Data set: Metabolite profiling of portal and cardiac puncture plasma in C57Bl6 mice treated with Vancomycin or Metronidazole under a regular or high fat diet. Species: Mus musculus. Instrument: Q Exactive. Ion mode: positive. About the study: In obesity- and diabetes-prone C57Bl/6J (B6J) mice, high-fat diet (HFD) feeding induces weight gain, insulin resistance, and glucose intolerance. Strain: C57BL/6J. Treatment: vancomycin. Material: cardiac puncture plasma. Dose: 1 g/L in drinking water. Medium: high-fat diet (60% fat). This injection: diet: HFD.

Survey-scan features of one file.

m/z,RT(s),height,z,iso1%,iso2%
755.553,238,3.8e5,-,-,-
756.556,239,1.9e5,1,29,-
139.049,239,1.7e6,-,-,-
284.204,241,2.0e5,-,-,-
146.059,241,4.8e5,-,-,-
121.039,243,6.4e5,-,-,-
267.178,243,4.9e5,-,-,-
136.061,243,2.7e5,-,-,-
201.061,243,1.7e5,-,-,-
717.194,244,2.9e5,1,41,37
664.192,244,2.6e5,-,-,-
74.096,245,8.8e5,-,-,-
128.106,245,1.9e5,-,-,-
107.052,245,4.1e5,-,-,-
104.045,245,2.2e5,-,-,-
146.055,245,2.8e5,-,-,-
184.984,245,2.5e5,-,-,-
183.075,245,2.0e5,-,-,-
194.047,246,5.5e5,1,10,-
203.076,246,3.1e5,-,-,-
600.464,246,2.1e5,1,35,-
190.106,246,2.9e5,-,-,-
679.121,246,4.5e5,-,-,-
189.061,246,3.9e5,-,-,-
147.050,246,2.2e5,-,-,-
219.075,247,3.5e5,-,-,-
232.189,247,2.1e5,-,-,-
669.174,247,1.0e6,1,42,33
505.863,247,2.6e5,-,-,-
652.148,247,2.1e5,1,41,31
134.063,248,2.8e6,1,16,-
214.179,248,4.3e5,1,12,-
717.158,248,3.5e5,1,44,-
225.158,248,3.1e5,-,-,-
188.073,248,3.0e5,-,-,-
73.039,248,2.8e5,-,-,-
478.792,248,2.6e5,-,-,-
147.075,248,2.6e5,-,-,-
128.045,248,2.8e5,-,-,-
116.046,249,3.1e5,-,-,-
503.865,249,2.6e5,-,-,-
700.131,249,1.9e5,1,47,-
155.042,249,5.5e5,-,-,-
441.326,249,2.3e5,-,-,-
231.071,249,3.2e5,-,-,-
664.156,249,3.0e5,1,42,-
342.246,249,2.5e5,-,-,-
178.118,249,2.3e5,-,-,-
130.158,249,8.8e5,-,-,-
267.057,249,7.8e5,-,-,-
482.787,249,7.6e5,-,-,-
134.057,249,5.0e5,-,-,-
133.065,249,4.2e5,-,-,-
697.205,249,2.9e5,-,-,-
484.785,249,2.3e5,-,-,-
72.044,249,1.9e5,-,-,-
473.836,250,2.4e6,1,9,-
479.830,250,2.3e6,1,10,2
133.056,250,3.7e5,1,8,-
480.789,250,7.9e5,-,-,-
194.065,250,7.1e5,-,-,-
130.158,250,9.0e5,-,-,-
470.347,250,2.3e5,1,10,-
287.108,250,1.7e5,-,-,-
510.202,251,2.3e5,1,43,-
389.053,251,1.9e5,-,-,-
134.063,251,2.0e6,-,-,-
74.096,251,1.1e6,-,-,-
159.028,251,5.8e5,1,10,-
442.057,251,4.1e5,-,-,-
177.038,251,2.7e5,-,-,-
162.054,251,1.9e5,-,-,-
448.048,251,6.8e5,-,-,-
497.057,251,5.6e5,-,-,-
501.051,251,5.5e5,-,-,-
495.060,251,2.0e5,-,-,-
444.054,251,9.3e5,-,-,-
503.048,251,2.7e5,-,-,-
158.080,252,3.9e5,-,-,-
141.017,253,2.0e6,-,-,-
85.039,253,1.8e5,-,-,-
711.063,253,1.6e6,-,-,-
446.051,253,1.0e6,-,-,-
709.066,253,8.1e5,1,12,-
499.054,253,7.1e5,-,-,-
391.050,253,4.1e5,-,-,-
450.045,253,2.7e5,-,-,-
86.096,253,1.9e5,-,-,-
144.065,254,2.6e5,-,-,-
210.058,254,1.7e5,-,-,-
212.148,254,5.8e5,-,-,-
131.533,254,1.8e5,-,-,-
217.103,255,8.6e5,-,-,-
204.085,255,3.8e5,-,-,-
287.042,255,4.6e5,-,-,-
179.044,255,4.4e5,-,-,-
198.075,255,1.8e5,-,-,-
155.044,255,6.0e5,-,-,-
184.059,255,3.4e5,-,-,-
202.070,255,3.1e5,-,-,-
209.054,256,1.6e6,-,-,-
133.085,256,3.3e5,-,-,-
298.094,256,2.4e5,-,-,-
196.125,256,7.8e5,-,-,-
374.090,257,4.4e5,1,13,-
271.090,257,2.8e5,1,16,-
166.049,257,1.9e5,-,-,-
285.045,259,5.9e5,-,-,-
138.054,260,5.4e5,-,-,-
186.075,260,4.6e5,-,-,-
393.047,260,4.0e5,-,-,-
168.065,260,1.9e5,-,-,-
181.036,260,1.8e5,-,-,-
286.074,260,9.4e5,1,5,-
173.066,260,8.2e5,-,-,-
342.041,260,5.7e5,-,-,-
283.048,260,3.7e5,-,-,-
154.060,260,2.8e5,-,-,-
707.069,260,2.1e5,-,-,-
395.045,260,2.1e5,-,-,-
714.058,260,2.1e5,-,-,-
715.057,260,1.4e6,-,-,-
492.360,260,2.0e5,-,-,-
154.068,261,3.7e5,1,10,-
100.075,261,2.5e5,-,-,-
340.044,261,1.4e6,-,-,-
336.050,261,8.9e5,-,-,-
712.061,261,2.0e5,-,-,-
713.060,261,1.9e6,-,-,-
338.047,261,1.8e6,-,-,-
717.054,261,8.4e5,1,8,42
177.042,261,5.6e5,-,-,-
179.039,261,5.5e5,-,-,-
552.057,261,2.3e5,-,-,-
463.339,261,2.1e5,2,48,-
553.055,262,1.8e5,-,-,-
118.085,263,2.8e5,-,-,-
285.088,263,4.2e5,1,15,9
261.088,263,3.9e5,-,-,-
270.189,263,1.8e5,-,-,-
253.163,264,5.0e5,-,-,-
153.040,264,2.2e6,-,-,-
93.036,264,6.4e5,-,-,-
285.081,265,1.2e6,-,-,-
113.034,265,2.6e5,-,-,-
302.068,265,4.2e5,-,-,-
328.230,265,3.0e5,1,18,-
130.060,266,1.3e6,1,5,-
102.127,266,3.9e5,-,-,-
83.060,267,3.8e5,-,-,-
386.272,267,1.8e5,-,-,-
554.053,267,1.7e5,-,-,-
102.066,268,1.3e6,-,-,-
274.120,268,3.5e5,-,-,-
475.206,268,3.2e5,1,8,-
214.154,268,2.7e5,1,10,-
121.071,268,1.5e6,1,2,-
79.021,268,3.9e5,-,-,-
139.049,269,9.8e5,-,-,-
102.066,269,1.1e6,-,-,-
474.203,269,1.0e6,-,-,-
83.060,269,3.7e5,-,-,-
74.096,270,2.1e6,-,-,-
383.262,270,2.1e5,1,24,-
301.072,271,1.8e5,-,-,-
74.096,271,2.2e6,-,-,-
302.068,271,7.2e5,1,6,-
83.060,271,5.2e5,-,-,-
139.049,272,2.7e6,1,7,-
550.625,272,2.3e5,1,43,13
102.127,273,5.6e5,-,-,-
514.374,273,1.9e5,1,25,-
145.049,274,5.0e5,-,-,-
146.979,274,2.3e5,-,-,-
144.981,274,3.5e5,-,-,-
222.015,274,2.4e5,-,-,-
180.064,274,7.9e5,1,9,-
485.353,274,2.0e5,2,53,-
176.054,275,7.8e5,1,7,-
130.049,275,1.2e6,-,-,-
74.096,275,2.1e6,-,-,-
190.070,275,1.4e6,1,7,-
83.060,275,6.8e5,-,-,-
102.127,275,6.3e5,-,-,-
134.044,275,4.0e5,-,-,-
158.044,275,3.4e5,-,-,-
233.040,275,1.9e5,-,-,-
148.060,275,1.7e5,-,-,-
140.106,275,5.0e5,-,-,-
172.059,275,3.5e5,-,-,-
285.088,277,4.8e5,1,13,-
130.158,277,2.5e6,1,8,-
220.018,277,7.4e5,-,-,-
180.086,277,7.0e5,-,-,-
127.038,277,5.0e5,-,-,-
163.059,277,3.5e5,1,7,-
262.072,277,2.9e5,-,-,-
203.051,277,2.1e5,-,-,-
304.297,277,1.6e6,1,22,3
198.096,277,1.3e6,1,7,-
130.049,277,1.3e6,1,6,-
332.328,277,1.0e6,1,26,3
85.028,277,5.7e5,1,4,-
145.049,277,5.2e5,-,-,-
261.129,277,2.9e5,1,12,-
276.072,277,2.6e5,-,-,-
97.028,277,2.4e5,-,-,-
210.096,277,1.9e5,-,-,-
102.127,278,7.2e5,1,7,-
262.178,278,5.0e5,1,18,-
186.221,278,3.0e5,1,19,-
122.096,278,2.1e5,-,-,-
228.267,278,1.9e5,-,-,-
162.075,278,3.8e5,-,-,-
342.137,278,1.7e5,-,-,-
282.277,278,4.0e5,-,-,-
184.026,278,2.2e5,-,-,-
706.145,278,2.1e5,1,38,-
385.270,278,1.9e5,-,-,-
256.062,278,1.7e5,-,-,-
126.021,279,2.2e6,-,-,-
498.285,279,1.9e6,1,29,-
516.296,279,1.3e6,1,35,-
154.016,279,6.7e5,-,-,-
198.042,279,5.6e5,-,-,-
464.280,279,5.0e5,1,26,-
339.286,279,3.5e5,1,22,-
361.271,279,1.9e5,1,39,-
462.264,279,5.5e5,1,36,-
517.327,279,2.8e5,-,-,-
240.150,279,2.1e5,-,-,-
324.058,279,1.8e5,-,-,-
226.036,279,8.3e5,-,-,-
240.070,279,3.3e5,-,-,-
168.031,279,1.8e6,-,-,-
538.277,279,3.9e5,-,-,-
81.014,281,1.7e6,-,-,-
342.136,281,1.0e6,-,-,-
300.199,281,8.9e5,-,-,-
139.053,281,8.7e5,-,-,-
137.045,281,3.2e5,-,-,-
160.029,281,4.0e5,-,-,-
283.172,281,3.1e5,-,-,-
159.038,282,1.5e6,-,-,-
284.204,282,1.1e6,-,-,-
160.033,282,2.5e6,-,-,-
157.040,282,2.1e6,-,-,-
697.203,282,1.8e6,-,-,-
160.093,282,4.3e5,-,-,-
640.135,283,1.1e6,-,-,-
694.183,283,9.4e5,-,-,-
408.336,283,5.5e5,-,-,-
160.033,284,2.7e6,-,-,-
157.025,284,1.1e6,-,-,-
159.975,284,4.3e5,-,-,-
151.095,284,5.5e5,-,-,-
168.064,284,4.6e5,-,-,-
161.026,285,1.3e6,-,-,-
640.147,285,9.7e5,-,-,-
233.061,285,5.0e5,-,-,-
408.351,285,4.4e5,-,-,-
782.910,285,4.2e5,-,-,-
79.039,285,1.8e6,-,-,-
616.171,286,1.5e6,-,-,-
256.174,286,1.4e6,-,-,-
239.147,286,3.0e6,-,-,-
160.090,286,5.5e5,-,-,-
218.047,287,1.2e6,-,-,-
391.098,287,1.1e6,-,-,-
533.363,287,5.3e5,-,-,-
150.054,287,4.1e5,-,-,-
83.016,287,9.8e5,-,-,-
408.357,287,4.9e5,-,-,-
240.179,288,4.6e5,-,-,-
640.129,289,1.0e6,-,-,-
694.183,289,5.3e5,-,-,-
83.016,290,9.5e5,-,-,-
640.138,292,6.8e5,-,-,-
130.158,292,1.2e6,-,-,-
640.125,293,4.5e5,-,-,-
408.357,293,6.0e5,-,-,-
410.048,294,3.0e5,-,-,-
273.082,294,1.2e6,-,-,-
138.042,294,2.3e6,-,-,-
79.010,295,1.5e6,-,-,-
79.034,295,7.6e5,-,-,-
146.052,295,2.4e5,-,-,-
79.031,295,1.2e6,-,-,-
85.028,295,1.8e6,-,-,-
127.038,295,1.5e6,-,-,-
162.075,295,8.4e5,-,-,-
163.059,296,1.4e6,-,-,-
517.299,296,2.6e5,-,-,-
139.052,296,1.8e5,-,-,-
335.003,296,2.0e5,-,-,-
480.274,297,7.9e5,-,-,-
271.090,297,1.5e6,-,-,-
498.285,297,8.9e5,-,-,-
291.068,297,1.5e6,-,-,-
516.296,297,1.0e6,-,-,-
386.143,297,5.2e5,-,-,-
462.264,297,4.6e5,-,-,-
534.325,297,1.0e6,-,-,-
137.051,297,5.3e5,-,-,-
200.100,298,5.1e5,-,-,-
145.049,298,2.5e6,-,-,-
366.099,298,5.5e5,-,-,-
292.101,298,1.7e5,-,-,-
383.113,298,6.5e5,-,-,-
244.077,298,9.6e5,-,-,-
365.102,299,4.3e5,-,-,-
198.184,299,4.2e5,-,-,-
219.025,299,4.2e5,-,-,-
272.094,299,3.0e5,-,-,-
533.344,299,1.7e5,-,-,-
360.147,299,5.3e5,-,-,-
126.021,299,1.7e5,-,-,-
160.034,299,3.7e5,-,-,-
154.049,300,2.8e6,-,-,-
97.028,300,1.4e6,-,-,-
109.028,300,3.5e5,-,-,-
177.065,300,3.0e5,-,-,-
410.048,300,2.6e5,-,-,-
136.038,300,1.3e6,-,-,-
344.079,300,8.2e5,-,-,-
625.513,300,7.8e5,1,61,-
325.110,300,2.5e5,-,-,-
651.529,300,3.6e5,-,-,-
629.536,301,1.8e6,1,18,-
155.052,301,3.4e5,-,-,-
640.145,301,2.5e5,-,-,-
227.149,302,4.4e5,-,-,-
623.497,302,2.1e5,-,-,-
533.322,302,2.6e5,-,-,-
599.499,303,2.3e6,1,42,-
580.411,303,2.3e5,-,-,-
117.054,303,1.8e5,-,-,-
181.052,304,1.7e5,-,-,-
660.465,304,2.2e5,2,82,-
219.025,304,2.7e5,-,-,-
601.515,305,5.5e5,1,51,-
474.324,305,2.3e5,-,-,-
603.530,305,1.6e6,1,40,-
81.025,305,1.2e6,-,-,-
522.371,305,3.0e5,-,-,-
551.391,305,2.4e5,-,-,-
631.444,305,3.6e5,-,-,-
466.172,305,2.6e5,-,-,-
81.025,306,1.2e6,-,-,-
136.061,306,6.5e5,-,-,-
575.499,306,1.1e6,1,40,-
269.099,306,3.3e5,-,-,-
152.056,306,3.1e5,-,-,-
202.052,306,2.0e5,-,-,-
190.106,306,1.9e5,-,-,-
577.514,307,2.4e5,-,-,-
456.150,307,1.8e5,-,-,-
74.096,307,1.7e6,-,-,-
172.096,307,1.8e5,-,-,-
390.102,308,2.1e5,-,-,-
291.067,308,1.7e5,-,-,-
226.127,308,1.7e5,-,-,-
74.096,308,1.8e6,-,-,-
391.098,308,5.5e5,-,-,-
711.497,308,2.2e5,-,-,-
239.147,309,1.5e6,-,-,-
602.425,309,4.1e5,2,63,-
307.024,309,3.6e5,-,-,-
416.282,309,2.7e5,-,-,-
159.027,309,2.3e5,-,-,-
114.065,309,1.9e5,-,-,-
342.137,309,1.8e5,-,-,-
100.075,309,2.3e5,-,-,-
74.096,310,2.1e6,1,5,-
223.987,310,2.4e5,-,-,-
573.404,310,3.7e5,2,71,-
305.155,310,2.1e5,-,-,-
300.199,310,2.7e6,1,15,-
83.060,310,9.4e5,-,-,-
263.072,310,5.9e5,1,10,-
284.204,310,3.0e5,-,-,-
358.240,310,1.8e5,-,-,-
283.173,310,1.1e6,1,20,-
85.039,310,2.7e5,-,-,-
281.151,310,2.4e5,-,-,-
493.350,310,1.9e5,-,-,-
298.112,311,9.7e5,1,14,-
256.174,311,6.2e5,-,-,-
130.060,311,4.9e5,-,-,-
328.230,311,3.7e5,-,-,-
166.071,311,3.4e5,-,-,-
320.094,311,2.6e5,-,-,-
240.179,311,3.4e5,-,-,-
682.477,311,2.7e5,1,61,-
81.025,312,6.7e5,-,-,-
544.384,312,3.8e5,2,58,-
653.458,312,3.8e5,-,-,-
682.978,312,2.0e5,-,-,-
280.148,312,2.0e6,-,-,-
103.049,312,7.8e5,-,-,-
